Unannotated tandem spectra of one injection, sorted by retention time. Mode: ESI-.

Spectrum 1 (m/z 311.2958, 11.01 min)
{311.1721, 152}; {311.2963, 999}

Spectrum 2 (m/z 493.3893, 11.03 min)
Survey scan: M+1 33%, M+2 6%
{363.1826, 588}; {433.2620, 999}; {434.2636, 131}

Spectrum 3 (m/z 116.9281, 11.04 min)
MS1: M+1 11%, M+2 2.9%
{100.9262, 299}; {114.4738, 11}; {116.9283, 999}

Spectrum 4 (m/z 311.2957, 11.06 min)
{260.7577, 56}; {311.2942, 999}

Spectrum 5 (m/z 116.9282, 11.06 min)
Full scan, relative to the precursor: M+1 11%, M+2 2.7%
{100.9258, 372}; {116.9285, 999}

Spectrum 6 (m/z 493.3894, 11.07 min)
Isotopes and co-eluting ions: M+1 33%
{363.1819, 999}; {433.2643, 400}

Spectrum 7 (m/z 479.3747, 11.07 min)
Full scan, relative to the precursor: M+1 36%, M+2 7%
{116.9283, 999}

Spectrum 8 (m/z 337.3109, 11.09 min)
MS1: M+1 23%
{336.3265, 200}; {337.3106, 999}

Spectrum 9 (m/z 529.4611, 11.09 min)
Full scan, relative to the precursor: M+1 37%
{527.4357, 55}; {529.4639, 999}

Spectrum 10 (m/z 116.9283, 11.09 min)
{100.1984, 11}; {100.9259, 336}; {116.9284, 999}

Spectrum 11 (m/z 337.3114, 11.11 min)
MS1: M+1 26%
{336.3280, 145}; {337.3117, 999}

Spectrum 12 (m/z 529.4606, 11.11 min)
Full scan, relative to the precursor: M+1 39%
{311.2972, 66}; {529.4619, 999}

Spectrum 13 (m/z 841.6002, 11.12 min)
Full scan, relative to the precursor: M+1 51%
{116.9295, 96}; {126.9041, 319}; {235.0822, 72}; {253.0938, 99}; {255.2342, 502}; {281.2491, 999}; {282.2526, 177}; {307.2651, 430}; {308.2666, 158}; {491.3232, 309}; {517.3378, 149}; {518.3408, 59}; {781.5834, 244}; {782.5814, 112}; {783.5871, 86}

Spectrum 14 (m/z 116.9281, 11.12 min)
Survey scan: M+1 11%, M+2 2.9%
{100.8412, 17}; {100.9258, 430}; {116.9284, 999}

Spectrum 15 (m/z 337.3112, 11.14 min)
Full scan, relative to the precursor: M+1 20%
{337.3117, 999}

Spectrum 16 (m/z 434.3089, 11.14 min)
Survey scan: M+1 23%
{312.2889, 251}; {328.2713, 191}; {337.3107, 999}; {338.3162, 281}

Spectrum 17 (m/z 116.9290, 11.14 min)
{100.9259, 451}; {116.9283, 999}

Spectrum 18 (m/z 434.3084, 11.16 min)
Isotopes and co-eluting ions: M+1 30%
{139.0225, 707}; {312.2920, 599}; {337.3141, 999}

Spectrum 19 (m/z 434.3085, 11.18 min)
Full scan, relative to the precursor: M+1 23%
{312.2888, 948}; {360.9997, 999}

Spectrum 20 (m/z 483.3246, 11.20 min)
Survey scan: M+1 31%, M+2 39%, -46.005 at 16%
{185.0609, 999}; {185.8533, 358}

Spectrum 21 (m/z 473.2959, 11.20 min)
{219.0861, 999}; {387.2736, 539}; {457.3548, 443}

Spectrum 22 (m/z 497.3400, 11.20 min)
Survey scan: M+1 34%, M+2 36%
{363.1857, 999}; {364.1890, 588}; {365.1792, 411}; {433.2650, 550}; {434.2650, 415}; {435.2597, 200}

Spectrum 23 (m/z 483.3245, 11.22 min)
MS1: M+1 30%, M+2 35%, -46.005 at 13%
{126.9050, 181}; {185.0602, 999}; {186.0607, 198}

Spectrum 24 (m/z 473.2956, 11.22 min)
{219.0863, 999}; {387.2780, 392}; {457.3505, 416}; {458.3596, 328}

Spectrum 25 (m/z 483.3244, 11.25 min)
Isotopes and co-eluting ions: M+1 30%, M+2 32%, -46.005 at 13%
{185.0603, 999}; {186.0641, 358}; {422.2703, 144}

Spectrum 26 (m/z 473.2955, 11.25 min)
{126.9063, 626}; {219.0914, 782}; {268.2722, 734}; {387.2789, 457}; {457.3625, 999}

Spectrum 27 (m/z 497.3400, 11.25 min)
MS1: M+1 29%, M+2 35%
{173.0788, 169}; {227.0336, 165}; {363.1852, 999}; {364.1854, 538}; {365.1849, 492}; {366.1865, 161}; {433.2639, 261}; {434.2621, 799}; {435.2631, 327}

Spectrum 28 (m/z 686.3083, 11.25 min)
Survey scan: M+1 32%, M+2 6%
{134.8955, 100}; {312.2951, 131}; {313.2885, 104}; {329.2927, 82}; {476.2744, 78}; {641.5735, 999}; {642.5742, 227}

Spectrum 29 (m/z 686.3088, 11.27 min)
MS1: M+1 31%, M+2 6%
{134.8956, 245}; {312.2773, 156}; {312.2896, 398}; {627.5827, 142}; {641.5726, 999}; {642.5796, 242}

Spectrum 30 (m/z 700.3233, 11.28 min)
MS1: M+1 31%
{264.9933, 45}; {312.2927, 319}; {313.2953, 61}; {416.2596, 25}; {476.2764, 76}; {496.2590, 27}; {497.2888, 29}; {516.2914, 59}; {641.5736, 999}; {642.5802, 271}

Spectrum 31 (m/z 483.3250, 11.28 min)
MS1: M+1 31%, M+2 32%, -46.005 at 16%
{185.0601, 999}; {329.2819, 208}

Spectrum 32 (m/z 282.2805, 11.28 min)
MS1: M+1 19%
{281.2470, 999}

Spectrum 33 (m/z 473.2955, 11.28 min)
{219.0887, 999}; {457.3493, 791}

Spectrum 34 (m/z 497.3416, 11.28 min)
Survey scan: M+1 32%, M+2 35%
{363.1823, 350}; {364.1855, 999}; {365.1794, 163}; {366.1870, 264}; {433.2647, 621}; {434.2645, 397}; {435.2462, 289}; {435.2687, 117}

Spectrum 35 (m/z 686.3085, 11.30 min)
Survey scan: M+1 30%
{126.9052, 201}; {130.9457, 119}; {134.8952, 204}; {312.2924, 519}; {641.5728, 999}; {642.5746, 224}

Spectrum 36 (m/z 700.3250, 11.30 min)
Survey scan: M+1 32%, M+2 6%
{216.9932, 34}; {264.9885, 32}; {284.9963, 68}; {312.2918, 550}; {313.2912, 96}; {456.2696, 38}; {476.2723, 95}; {496.2895, 62}; {497.2841, 66}; {516.2842, 53}; {540.2758, 51}; {641.5739, 999}; {642.5782, 237}

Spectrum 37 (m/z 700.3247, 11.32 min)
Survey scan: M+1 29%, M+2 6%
{264.9909, 68}; {305.0056, 55}; {312.2924, 704}; {313.2938, 206}; {314.2986, 42}; {405.0291, 45}; {476.2749, 154}; {477.2773, 45}; {496.2778, 45}; {516.2902, 55}; {540.2584, 42}; {641.5115, 69}; {641.5742, 999}; {642.5770, 384}

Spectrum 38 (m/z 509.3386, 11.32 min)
{126.9048, 999}

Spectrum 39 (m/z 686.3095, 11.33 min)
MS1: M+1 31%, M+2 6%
{134.8954, 237}; {283.0027, 175}; {312.2882, 708}; {313.2897, 166}; {395.2362, 166}; {641.5756, 999}; {642.5750, 466}

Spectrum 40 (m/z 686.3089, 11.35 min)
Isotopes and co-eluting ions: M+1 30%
{312.2937, 235}; {641.5452, 178}; {641.5730, 999}; {642.5701, 546}

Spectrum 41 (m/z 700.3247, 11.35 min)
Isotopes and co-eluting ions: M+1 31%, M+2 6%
{312.2916, 692}; {313.2779, 65}; {313.2951, 186}; {456.2689, 82}; {476.2740, 184}; {476.2960, 48}; {496.2787, 125}; {516.2856, 54}; {641.5714, 999}; {642.5750, 378}

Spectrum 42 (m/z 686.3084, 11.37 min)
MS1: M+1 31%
{132.9022, 148}; {134.8941, 201}; {312.2841, 148}; {312.2946, 217}; {641.5731, 999}; {642.5762, 277}; {669.4377, 180}

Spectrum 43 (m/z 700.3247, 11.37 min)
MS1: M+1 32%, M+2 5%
{126.9055, 63}; {284.9977, 45}; {305.0055, 37}; {312.2929, 439}; {313.2932, 79}; {314.2950, 39}; {476.2733, 74}; {516.2853, 132}; {641.5724, 999}; {642.5781, 208}

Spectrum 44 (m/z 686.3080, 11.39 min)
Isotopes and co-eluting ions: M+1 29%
{106.9197, 228}; {134.8935, 282}; {312.2914, 999}; {476.2770, 212}; {641.5718, 646}; {642.5687, 391}

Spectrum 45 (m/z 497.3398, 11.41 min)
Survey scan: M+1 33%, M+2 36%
{363.1851, 999}; {364.1885, 823}; {365.1850, 366}; {433.2644, 317}; {434.2657, 234}; {435.2653, 205}

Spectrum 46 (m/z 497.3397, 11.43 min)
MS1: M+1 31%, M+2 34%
{126.9031, 531}; {299.0460, 425}; {363.1870, 978}; {364.1874, 999}; {365.1825, 627}; {433.2603, 924}; {434.2668, 723}; {435.2640, 765}

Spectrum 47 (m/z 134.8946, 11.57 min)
{134.8947, 999}

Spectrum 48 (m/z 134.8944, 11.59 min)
{134.8951, 999}

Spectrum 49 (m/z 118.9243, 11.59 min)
{100.9261, 810}; {101.9258, 189}; {118.9238, 999}

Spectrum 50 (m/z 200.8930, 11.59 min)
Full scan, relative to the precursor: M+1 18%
{100.9673, 593}; {200.8922, 999}

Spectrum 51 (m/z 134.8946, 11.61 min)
{134.8953, 999}

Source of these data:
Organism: Asparagopsis taxiformis
Instrument: Bruker timsTOF
This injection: sampling year: 2023; material: gametophyte thalli; time: Spring; sample source: sample; temp: 21; fractiontype: B'
Data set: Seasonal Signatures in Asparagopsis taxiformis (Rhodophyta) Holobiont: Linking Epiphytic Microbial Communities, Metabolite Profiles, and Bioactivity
